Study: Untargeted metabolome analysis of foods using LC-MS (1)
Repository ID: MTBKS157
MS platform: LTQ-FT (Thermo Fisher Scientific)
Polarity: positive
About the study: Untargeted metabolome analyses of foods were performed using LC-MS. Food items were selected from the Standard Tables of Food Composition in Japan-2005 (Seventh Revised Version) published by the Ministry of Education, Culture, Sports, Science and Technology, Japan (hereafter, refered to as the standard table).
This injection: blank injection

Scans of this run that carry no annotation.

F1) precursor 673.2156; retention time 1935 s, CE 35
m/z (Th) = 321.203, 630.161
Int. = 100, 29

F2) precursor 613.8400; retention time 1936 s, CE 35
m/z (Th) = 346.350, 355.058, 508.589, 576.932, 584.498, 595.042, 596.708, 604.357, 605.244, 608.928
Int. = 20, 6, 54, 97, 100, 27, 9, 90, 75, 17

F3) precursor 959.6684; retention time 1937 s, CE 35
m/z (Th) = 259.004, 833.463, 885.435, 935.200
Int. = 100, 56, 52, 41

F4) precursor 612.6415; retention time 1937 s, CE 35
m/z (Th) = 283.063, 346.227, 357.420, 458.769, 463.721, 500.082, 519.116, 521.076, 561.490, 566.998, 570.818, 590.285, 593.902, 596.059, 605.157
Int. = 37, 34, 15, 88, 58, 28, 100, 32, 61, 46, 78, 48, 26, 25, 48

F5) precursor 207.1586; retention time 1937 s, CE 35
m/z (Th) = 89.089, 100.970, 117.059, 132.947, 144.885, 151.082, 185.066, 189.067, 194.859
Int. = 5, 5, 2, 36, 10, 100, 3, 24, 11

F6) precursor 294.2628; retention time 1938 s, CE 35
m/z (Th) = 164.047, 231.173, 248.041, 249.072, 252.941, 253.884, 276.283
Int. = 2, 4, 7, 100, 5, 4, 7

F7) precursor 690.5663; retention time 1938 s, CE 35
m/z (Th) = 291.150, 585.297, 610.851, 643.998, 646.759, 652.109, 667.135, 672.778, 682.952
Int. = 28, 10, 52, 30, 20, 16, 86, 16, 100

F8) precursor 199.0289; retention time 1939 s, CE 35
m/z (Th) = 69.079, 81.095, 82.027, 83.012, 98.925, 99.935, 115.846, 121.125, 122.101, 124.054, 125.043, 129.002, 157.087, 157.952, 163.147, 163.890, 181.009, 182.169
Int. = 5, 5, 3, 5, 5, 5, 5, 15, 5, 23, 3, 10, 15, 100, 35, 9, 28, 10

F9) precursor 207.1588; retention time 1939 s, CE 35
m/z (Th) = 123.036, 131.112, 132.988, 145.015, 149.120, 150.998, 161.021, 163.025, 165.073, 186.078, 189.011
Int. = 2, 3, 36, 32, 6, 100, 6, 5, 4, 5, 10

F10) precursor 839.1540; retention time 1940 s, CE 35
m/z (Th) = 436.486, 747.264, 793.046, 795.263, 816.678, 830.907, 832.152
Int. = 91, 29, 72, 34, 86, 88, 100

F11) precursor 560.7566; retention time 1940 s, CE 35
m/z (Th) = 360.418, 400.400, 457.090, 487.596, 501.592, 519.963, 522.737, 524.217, 532.891, 538.297, 542.077, 542.933, 547.303, 553.844
Int. = 33, 35, 15, 10, 60, 12, 20, 19, 11, 100, 59, 34, 14, 32

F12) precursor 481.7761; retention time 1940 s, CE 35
m/z (Th) = 145.018, 238.846, 257.016, 340.259, 393.838, 396.159, 400.142, 411.693, 422.970, 437.397, 440.730, 445.802, 452.952, 457.281, 463.469, 464.181, 465.048, 472.068
Int. = 37, 52, 21, 31, 93, 38, 52, 60, 45, 59, 35, 20, 46, 92, 23, 75, 13, 100
